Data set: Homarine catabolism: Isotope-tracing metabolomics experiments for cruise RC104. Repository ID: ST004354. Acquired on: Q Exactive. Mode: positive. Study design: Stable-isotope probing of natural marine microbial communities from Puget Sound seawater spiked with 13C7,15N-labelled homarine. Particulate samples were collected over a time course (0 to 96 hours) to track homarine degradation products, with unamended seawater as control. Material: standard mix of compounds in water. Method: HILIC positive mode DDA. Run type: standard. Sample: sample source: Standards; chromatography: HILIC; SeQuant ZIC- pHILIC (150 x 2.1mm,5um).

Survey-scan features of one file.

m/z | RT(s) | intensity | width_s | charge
114.1046 | 1150 | 1.5e4 | 44 | -
223.0501 | 1150 | 9.0e3 | 34 | -
144.1019 | 1150 | 7.0e3 | 25 | -
297.9481 | 1151 | 1.1e4 | 298 | -
151.0964 | 1151 | 8.9e3 | 28 | -
173.0169 | 1151 | 8.1e3 | 19 | -
142.1227 | 1151 | 6.8e3 | 79 | -
160.0228 | 1153 | 1.0e4 | 183 | -
83.5364 | 1153 | 9.1e3 | 46 | -
255.9623 | 1153 | 8.5e3 | 21 | -
114.0665 | 1153 | 7.0e3 | 8 | -
453.9741 | 1153 | 6.8e3 | 12 | -
198.0093 | 1154 | 2.4e4 | 52 | -
281.9706 | 1154 | 1.9e4 | 262 | -
182.9661 | 1154 | 9.9e3 | 87 | -
375.9427 | 1154 | 9.1e3 | 37 | -
178.9628 | 1154 | 8.9e3 | 12 | -
274.2739 | 1154 | 7.4e3 | 19 | -
171.1379 | 1154 | 6.9e3 | 11 | -
98.0605 | 1154 | 6.8e3 | 18 | -
243.0076 | 1155 | 7.6e3 | 169 | -
345.9417 | 1157 | 9.8e3 | 94 | -
200.9506 | 1157 | 8.8e3 | 32 | -
161.9988 | 1157 | 8.7e3 | 11 | -
414.9803 | 1157 | 8.1e3 | 33 | -
273.9514 | 1157 | 6.5e3 | 15 | -
150.0267 | 1158 | 7.8e3 | 58 | -
256.9757 | 1158 | 7.7e3 | 12 | -
105.0743 | 1158 | 7.0e3 | 16 | -
258.9286 | 1158 | 6.6e3 | 10 | -
142.0055 | 1160 | 1.0e4 | 23 | -
172.1161 | 1160 | 9.2e3 | 24 | -
123.1129 | 1160 | 8.0e3 | 11 | -
88.0892 | 1161 | 1.3e4 | 22 | -
188.9233 | 1161 | 7.5e3 | 50 | -
196.9753 | 1162 | 9.6e3 | 107 | -
378.9545 | 1162 | 7.9e3 | 27 | -
214.9014 | 1162 | 7.4e3 | 19 | -
334.9648 | 1162 | 7.1e3 | 61 | -
138.0662 | 1162 | 6.6e3 | 14 | -
142.0054 | 1164 | 8.7e3 | 11 | -
243.2067 | 1164 | 7.2e3 | 27 | -
313.1432 | 1165 | 1.2e4 | 136 | -
101.0794 | 1165 | 8.4e3 | 40 | -
115.0592 | 1165 | 7.0e3 | 16 | -
165.0640 | 1166 | 2.6e4 | 54 | -
102.5359 | 1166 | 1.2e4 | 22 | -
213.9246 | 1166 | 1.1e4 | 64 | -
140.0168 | 1166 | 7.4e3 | 57 | -
275.9403 | 1166 | 7.2e3 | 33 | -
142.9963 | 1166 | 6.8e3 | 12 | -
72.0492 | 1166 | 6.7e3 | 46 | -
300.9653 | 1166 | 6.6e3 | 26 | -
123.1120 | 1168 | 1.8e4 | 11 | -
214.2539 | 1168 | 1.2e4 | 47 | -
433.9333 | 1168 | 9.2e3 | 19 | -
72.1136 | 1168 | 9.0e3 | 29 | -
536.1648 | 1168 | 7.1e3 | 12 | -
297.9600 | 1169 | 1.1e4 | 374 | -
327.9436 | 1169 | 9.0e3 | 15 | -
121.9733 | 1169 | 6.8e3 | 14 | -
88.0887 | 1170 | 9.8e3 | 12 | -
496.9172 | 1170 | 9.6e3 | 61 | -
159.0156 | 1170 | 8.7e3 | 93 | -
260.9121 | 1170 | 8.6e3 | 14 | -
146.0811 | 1170 | 7.8e3 | 49 | -
174.1238 | 1170 | 6.8e3 | 76 | -
255.9534 | 1173 | 2.1e4 | 124 | -
219.1088 | 1173 | 1.6e4 | 29 | -
256.2633 | 1173 | 1.1e4 | 51 | -
197.1009 | 1173 | 9.9e3 | 21 | -
158.1540 | 1173 | 9.2e3 | 118 | -
158.0924 | 1175 | 9.5e3 | 28 | -
108.0560 | 1175 | 7.1e3 | 47 | -
176.1160 | 1176 | 1.4e4 | 32 | -
222.1124 | 1176 | 6.7e3 | 10 | -
128.0708 | 1176 | 6.7e3 | 8 | -
238.1148 | 1177 | 1.6e4 | 28 | -
78.0136 | 1177 | 7.7e3 | 18 | -
101.1077 | 1177 | 6.8e3 | 14 | -
129.1136 | 1179 | 1.7e4 | 28 | -
112.0872 | 1179 | 1.7e4 | 25 | -
100.0397 | 1179 | 9.7e3 | 193 | -
159.0615 | 1179 | 7.5e3 | 19 | -
273.9514 | 1179 | 7.0e3 | 29 | -
83.0381 | 1180 | 8.1e3 | 25 | -
303.9588 | 1180 | 6.8e3 | 12 | -
201.1346 | 1181 | 2.3e4 | 26 | -
157.1448 | 1181 | 1.4e4 | 15 | -
290.2688 | 1181 | 9.2e3 | 10 | -
247.0174 | 1181 | 8.5e3 | 24 | -
83.5365 | 1181 | 7.0e3 | 39 | -
327.9437 | 1181 | 6.6e3 | 11 | -
198.0095 | 1183 | 2.0e4 | 22 | -
88.0891 | 1183 | 1.3e4 | 12 | -
142.0041 | 1183 | 1.2e4 | 57 | -
145.1084 | 1183 | 1.0e4 | 26 | -
155.9903 | 1183 | 7.6e3 | 16 | -
163.0753 | 1184 | 9.2e3 | 220 | -
73.0784 | 1184 | 8.5e3 | 47 | -
206.1023 | 1184 | 7.6e3 | 14 | -
299.9432 | 1186 | 1.4e4 | 54 | -
140.0818 | 1186 | 8.9e3 | 51 | -
115.5574 | 1186 | 7.2e3 | 28 | -
226.1590 | 1186 | 7.1e3 | 27 | -
101.0281 | 1186 | 6.7e3 | 10 | -
139.0292 | 1187 | 9.9e3 | 52 | -
142.0055 | 1187 | 8.8e3 | 21 | -
161.9989 | 1187 | 8.1e3 | 14 | -
172.1525 | 1188 | 6.7e3 | 31 | -
91.0547 | 1190 | 1.3e4 | 202 | -
436.3419 | 1190 | 8.7e3 | 123 | -
125.1074 | 1190 | 8.3e3 | 28 | -
102.0666 | 1190 | 8.1e3 | 24 | -
222.0240 | 1190 | 8.1e3 | 11 | -
234.1852 | 1191 | 8.6e3 | 74 | -
146.0811 | 1191 | 8.0e3 | 17 | -
95.0860 | 1193 | 1.0e4 | 266 | -
258.9874 | 1193 | 8.9e3 | 53 | -
89.0602 | 1194 | 8.5e3 | 56 | -
88.0891 | 1195 | 1.0e4 | 18 | -
254.9656 | 1195 | 6.6e3 | 39 | -
258.9287 | 1195 | 6.6e3 | 25 | -
218.9488 | 1197 | 9.6e3 | 32 | -
341.9379 | 1198 | 9.3e3 | 68 | -
290.2688 | 1198 | 8.4e3 | 64 | -
246.0207 | 1198 | 7.1e3 | 25 | -
158.9861 | 1200 | 1.0e4 | 11 | -
242.0107 | 1200 | 7.4e3 | 90 | -
90.1112 | 1200 | 6.6e3 | 22 | -
414.9804 | 1201 | 8.1e3 | 6 | -
160.0125 | 1202 | 1.1e4 | 155 | -
375.9427 | 1202 | 1.1e4 | 36 | -
244.9346 | 1202 | 1.0e4 | 107 | -
96.0561 | 1202 | 9.0e3 | 33 | -
95.5460 | 1202 | 8.3e3 | 7 | -
83.0861 | 1202 | 7.4e3 | 31 | -
143.0302 | 1204 | 2.9e4 | 397 | -
172.1161 | 1204 | 7.1e3 | 17 | -
254.9195 | 1204 | 6.5e3 | 11 | -
520.3551 | 1205 | 1.6e4 | 63 | -
243.2067 | 1205 | 9.2e3 | 67 | -
83.0383 | 1205 | 9.0e3 | 17 | -
151.1311 | 1207 | 8.9e3 | 23 | -
122.6885 | 1207 | 6.8e3 | 25 | -
178.1226 | 1208 | 8.8e3 | 33 | -
178.9628 | 1208 | 7.2e3 | 24 | -
362.9273 | 1209 | 7.2e3 | 11 | -
105.0743 | 1209 | 7.0e3 | 28 | -
300.9655 | 1209 | 6.8e3 | 22 | -
88.0892 | 1212 | 1.1e4 | 40 | -
252.1441 | 1212 | 8.3e3 | 26 | -
303.9590 | 1212 | 8.0e3 | 15 | -
390.9395 | 1212 | 7.1e3 | 22 | -
103.0870 | 1215 | 1.1e4 | 178 | -
344.9553 | 1215 | 1.1e4 | 107 | -
244.1907 | 1215 | 7.7e3 | 13 | -
162.9845 | 1215 | 6.7e3 | 13 | -
184.1809 | 1216 | 7.7e3 | 25 | -
140.0818 | 1216 | 7.3e3 | 18 | -
433.9332 | 1219 | 1.0e4 | 61 | -
221.9867 | 1219 | 6.9e3 | 24 | -
95.5460 | 1220 | 8.9e3 | 14 | -
158.1540 | 1220 | 8.8e3 | 33 | -
256.9757 | 1220 | 8.1e3 | 35 | -
276.9956 | 1220 | 6.6e3 | 25 | -
156.9827 | 1222 | 2.0e4 | 98 | -
142.0046 | 1222 | 1.1e4 | 40 | -
83.5364 | 1222 | 8.5e3 | 12 | -
144.1019 | 1222 | 6.5e3 | 12 | -
222.0240 | 1223 | 1.0e4 | 117 | -
222.1124 | 1223 | 7.3e3 | 31 | -
87.0559 | 1223 | 6.8e3 | 22 | -
167.0128 | 1225 | 9.3e3 | 149 | -
228.2322 | 1225 | 6.9e3 | 9 | -
102.0554 | 1226 | 9.5e3 | 50 | -
260.9120 | 1226 | 9.1e3 | 41 | -
264.9337 | 1226 | 8.0e3 | 60 | -
99.9710 | 1226 | 7.4e3 | 10 | -
87.0973 | 1226 | 7.2e3 | 28 | -
125.1075 | 1226 | 6.8e3 | 19 | -
217.1070 | 1227 | 9.7e3 | 314 | -
73.0785 | 1227 | 7.4e3 | 31 | -
300.9654 | 1227 | 7.3e3 | 35 | -
159.0156 | 1227 | 7.1e3 | 13 | -
258.9287 | 1227 | 6.5e3 | 56 | -
142.0480 | 1229 | 1.1e4 | 129 | -
214.2545 | 1229 | 8.5e3 | 21 | -
83.0383 | 1229 | 7.5e3 | 21 | -
236.8972 | 1229 | 6.5e3 | 10 | -
123.1123 | 1230 | 1.1e4 | 50 | -
149.0597 | 1230 | 9.2e3 | 57 | -
183.0786 | 1230 | 8.0e3 | 19 | -
168.1230 | 1230 | 6.9e3 | 31 | -
123.0490 | 1232 | 2.3e4 | 61 | -
213.9246 | 1232 | 1.1e4 | 10 | -
153.0506 | 1232 | 1.0e4 | 464 | -
125.0823 | 1232 | 9.9e3 | 158 | -
121.9733 | 1232 | 9.0e3 | 64 | -
72.0493 | 1232 | 7.8e3 | 18 | -
226.1589 | 1232 | 7.1e3 | 15 | -
172.1525 | 1232 | 6.8e3 | 46 | -
152.1282 | 1232 | 6.6e3 | 51 | -
163.0753 | 1233 | 8.6e3 | 72 | -
102.5359 | 1234 | 1.1e4 | 57 | -
268.1542 | 1234 | 9.3e3 | 31 | -
170.9253 | 1234 | 6.5e3 | 18 | -
140.1263 | 1236 | 9.3e3 | 11 | -
172.1161 | 1236 | 7.6e3 | 14 | -
142.0049 | 1237 | 1.2e4 | 37 | -
200.9507 | 1237 | 9.0e3 | 74 | -
303.9589 | 1237 | 7.1e3 | 14 | -
362.9273 | 1237 | 6.8e3 | 13 | -
143.0302 | 1240 | 2.2e4 | 17 | -
289.9581 | 1240 | 7.2e3 | 10 | -
101.0795 | 1241 | 7.8e3 | 61 | -
114.9556 | 1241 | 7.0e3 | 15 | -
176.9801 | 1241 | 6.8e3 | 12 | -
236.8971 | 1241 | 6.6e3 | 11 | -
117.0661 | 1243 | 1.0e4 | 72 | -
99.1002 | 1243 | 6.7e3 | 19 | -
139.0291 | 1244 | 9.6e3 | 15 | -
198.0093 | 1246 | 2.3e4 | 66 | -
122.6885 | 1246 | 8.0e3 | 14 | -
123.3940 | 1246 | 7.4e3 | 13 | -
214.0695 | 1247 | 1.3e4 | 35 | -
256.2633 | 1247 | 9.4e3 | 39 | -
213.9250 | 1247 | 7.8e3 | 17 | -
161.1073 | 1248 | 8.4e3 | 65 | -
113.0999 | 1248 | 8.2e3 | 36 | -
139.0075 | 1248 | 7.2e3 | 55 | -
213.2822 | 1248 | 7.0e3 | 13 | -
172.9584 | 1248 | 6.7e3 | 15 | -
99.0921 | 1250 | 8.1e3 | 7 | -
178.1227 | 1250 | 7.7e3 | 11 | -
229.9498 | 1250 | 7.6e3 | 29 | -
100.0510 | 1250 | 7.0e3 | 22 | -
99.9710 | 1250 | 6.9e3 | 43 | -
78.0136 | 1250 | 6.9e3 | 8 | -
228.2322 | 1250 | 6.7e3 | 11 | -
241.9734 | 1250 | 6.5e3 | 14 | -
214.9014 | 1250 | 6.5e3 | 13 | -
164.0536 | 1251 | 9.1e3 | 56 | -
102.0666 | 1251 | 7.3e3 | 7 | -
83.0562 | 1251 | 6.9e3 | 25 | -
72.0776 | 1253 | 9.6e3 | 64 | -
226.1801 | 1253 | 8.6e3 | 54 | -
222.1124 | 1253 | 7.5e3 | 15 | -
87.0870 | 1253 | 6.9e3 | 62 | -
165.0640 | 1254 | 2.6e4 | 112 | -
142.0038 | 1254 | 1.1e4 | 56 | -
254.9194 | 1254 | 8.0e3 | 33 | -
172.1161 | 1254 | 7.6e3 | 30 | -
143.0302 | 1255 | 2.9e4 | 10 | -
158.1540 | 1255 | 9.9e3 | 137 | -
414.9804 | 1255 | 9.5e3 | 22 | -
161.9988 | 1255 | 7.3e3 | 22 | -
203.9556 | 1257 | 1.7e4 | 193 | -
109.1015 | 1257 | 7.5e3 | 25 | -
347.0000 | 1257 | 7.5e3 | 19 | -
140.0168 | 1257 | 7.5e3 | 76 | -
103.0870 | 1258 | 1.4e4 | 84 | -
449.9107 | 1259 | 9.7e3 | 52 | -
196.9752 | 1259 | 8.3e3 | 84 | -
327.9436 | 1259 | 7.4e3 | 12 | -
214.1094 | 1261 | 1.3e4 | 51 | -
72.0853 | 1261 | 1.0e4 | 64 | -
270.0111 | 1261 | 1.0e4 | 54 | -
433.9332 | 1261 | 8.3e3 | 12 | -
183.0783 | 1261 | 8.2e3 | 29 | -
112.0886 | 1261 | 7.3e3 | 12 | -
140.0818 | 1261 | 7.2e3 | 24 | -
254.9656 | 1261 | 7.2e3 | 39 | -
113.1151 | 1262 | 9.2e3 | 58 | -
87.0974 | 1262 | 7.5e3 | 27 | -
196.9669 | 1262 | 6.6e3 | 14 | -
182.9661 | 1263 | 9.8e3 | 66 | -
101.0281 | 1263 | 7.1e3 | 12 | -
264.9337 | 1263 | 6.9e3 | 35 | -
334.9648 | 1263 | 6.6e3 | 38 | -
317.9533 | 1265 | 9.5e3 | 87 | -
142.1227 | 1265 | 8.8e3 | 99 | -
89.0602 | 1265 | 8.3e3 | 18 | -
223.0501 | 1265 | 7.6e3 | 19 | -
90.1112 | 1265 | 7.5e3 | 16 | -
198.0093 | 1266 | 2.5e4 | 23 | -
122.9686 | 1266 | 1.9e4 | 8 | -
214.0696 | 1266 | 1.3e4 | 22 | -
271.0079 | 1266 | 1.0e4 | 148 | -
345.9416 | 1266 | 1.0e4 | 50 | -
72.0492 | 1266 | 9.4e3 | 15 | -
99.0921 | 1266 | 7.6e3 | 44 | -
101.0349 | 1266 | 7.4e3 | 22 | -
163.9562 | 1266 | 6.7e3 | 13 | -
83.5364 | 1268 | 8.9e3 | 77 | -
98.0798 | 1268 | 7.5e3 | 18 | -
178.1226 | 1268 | 6.9e3 | 71 | -
333.9306 | 1268 | 6.6e3 | 21 | -
142.0055 | 1269 | 1.0e4 | 19 | -
260.9120 | 1269 | 8.9e3 | 42 | -
133.1336 | 1269 | 7.0e3 | 48 | -
74.1011 | 1270 | 9.8e3 | 59 | -
164.0801 | 1270 | 9.1e3 | 49 | -
73.0784 | 1270 | 8.1e3 | 60 | -
167.1066 | 1270 | 7.4e3 | 23 | -
252.1440 | 1270 | 6.9e3 | 18 | -
114.9556 | 1272 | 1.1e4 | 67 | -
307.9562 | 1272 | 9.7e3 | 164 | -
101.0795 | 1272 | 9.1e3 | 15 | -
74.1013 | 1272 | 7.3e3 | 11 | -
174.1237 | 1272 | 7.0e3 | 11 | -
139.0291 | 1273 | 9.9e3 | 18 | -
254.9655 | 1273 | 8.5e3 | 14 | -
172.9584 | 1273 | 7.6e3 | 13 | -
222.1123 | 1273 | 7.2e3 | 16 | -
140.1262 | 1275 | 7.1e3 | 18 | -
173.0169 | 1275 | 6.9e3 | 18 | -
213.9245 | 1276 | 1.1e4 | 19 | -
178.9627 | 1276 | 7.5e3 | 15 | -
99.1002 | 1276 | 6.5e3 | 19 | -
142.0053 | 1278 | 9.9e3 | 6 | -
247.0173 | 1278 | 7.9e3 | 11 | -
414.9803 | 1278 | 7.6e3 | 25 | -
345.9157 | 1278 | 7.1e3 | 44 | -
96.0561 | 1280 | 8.6e3 | 104 | -
159.1127 | 1280 | 6.8e3 | 11 | -
139.0292 | 1281 | 7.4e3 | 13 | -
218.9488 | 1283 | 9.6e3 | 72 | -
112.0875 | 1283 | 7.0e3 | 15 | -
256.2633 | 1284 | 7.4e3 | 23 | -
223.0502 | 1284 | 7.2e3 | 22 | -
138.0662 | 1284 | 6.8e3 | 14 | -
180.9640 | 1284 | 6.8e3 | 18 | -
181.9389 | 1285 | 1.5e4 | 20 | -
122.9699 | 1285 | 1.0e4 | 49 | -
303.9586 | 1285 | 8.2e3 | 13 | -
101.0281 | 1285 | 7.9e3 | 11 | -
142.9963 | 1285 | 6.8e3 | 15 | -
142.0045 | 1287 | 8.7e3 | 37 | -
273.9513 | 1287 | 6.8e3 | 13 | -
325.9604 | 1288 | 2.7e4 | 437 | -
183.0782 | 1288 | 7.8e3 | 11 | -
243.2067 | 1288 | 7.7e3 | 33 | -
122.0715 | 1288 | 7.2e3 | 42 | -
258.9286 | 1288 | 7.2e3 | 11 | -
214.9359 | 1288 | 6.9e3 | 77 | -
254.9656 | 1288 | 6.7e3 | 14 | -
75.0941 | 1290 | 7.5e3 | 17 | -
244.1906 | 1290 | 6.9e3 | 18 | -
147.0077 | 1291 | 6.9e3 | 12 | -
144.1019 | 1291 | 6.9e3 | 29 | -
234.1336 | 1291 | 6.8e3 | 19 | -
226.1589 | 1291 | 6.5e3 | 21 | -
149.1172 | 1292 | 7.1e3 | 55 | -
198.0091 | 1294 | 2.3e4 | 18 | -
102.5359 | 1294 | 1.6e4 | 20 | -
390.9394 | 1294 | 8.9e3 | 18 | -
149.0597 | 1294 | 8.3e3 | 52 | -
229.9498 | 1294 | 7.8e3 | 38 | -
320.1094 | 1294 | 6.8e3 | 12 | -
176.0254 | 1294 | 6.6e3 | 19 | -
229.1990 | 1295 | 9.2e3 | 34 | -
101.0350 | 1296 | 8.7e3 | 90 | -
161.1073 | 1296 | 7.9e3 | 42 | -
290.2688 | 1296 | 6.8e3 | 26 | -
433.9331 | 1298 | 9.4e3 | 44 | -
139.0293 | 1298 | 8.4e3 | 35 | -
198.0096 | 1299 | 1.8e4 | 8 | -
237.9809 | 1299 | 1.2e4 | 116 | -
270.0110 | 1299 | 8.8e3 | 31 | -
124.0969 | 1299 | 6.7e3 | 14 | -
112.0508 | 1302 | 9.6e3 | 174 | -
133.1336 | 1302 | 8.0e3 | 26 | -
142.0043 | 1303 | 1.0e4 | 38 | -
199.1805 | 1303 | 1.0e4 | 22 | -
437.9965 | 1303 | 9.2e3 | 26 | -
159.0156 | 1303 | 8.7e3 | 37 | -
99.1002 | 1303 | 7.8e3 | 17 | -
170.0964 | 1303 | 7.1e3 | 11 | -
247.0174 | 1303 | 6.5e3 | 11 | -
184.0750 | 1306 | 7.3e3 | 60 | -
378.9546 | 1307 | 8.6e3 | 30 | -
188.9234 | 1308 | 7.5e3 | 23 | -
123.1120 | 1310 | 1.6e4 | 7 | -
214.2536 | 1310 | 1.3e4 | 19 | -
414.9803 | 1310 | 8.6e3 | 26 | -
72.1136 | 1310 | 8.4e3 | 25 | -
183.0782 | 1310 | 7.0e3 | 11 | -
105.0743 | 1310 | 6.9e3 | 5 | -
197.9720 | 1311 | 1.3e4 | 197 | -
162.0454 | 1311 | 8.5e3 | 111 | -
72.0493 | 1311 | 8.1e3 | 25 | -
74.0635 | 1311 | 7.2e3 | 22 | -
78.0136 | 1311 | 7.0e3 | 24 | -
113.0443 | 1311 | 6.8e3 | 16 | -
200.9506 | 1313 | 1.0e4 | 73 | -
142.0054 | 1314 | 1.1e4 | 14 | -
149.0597 | 1314 | 8.0e3 | 69 | -
213.2824 | 1314 | 7.3e3 | 21 | -
99.1002 | 1314 | 7.2e3 | 7 | -
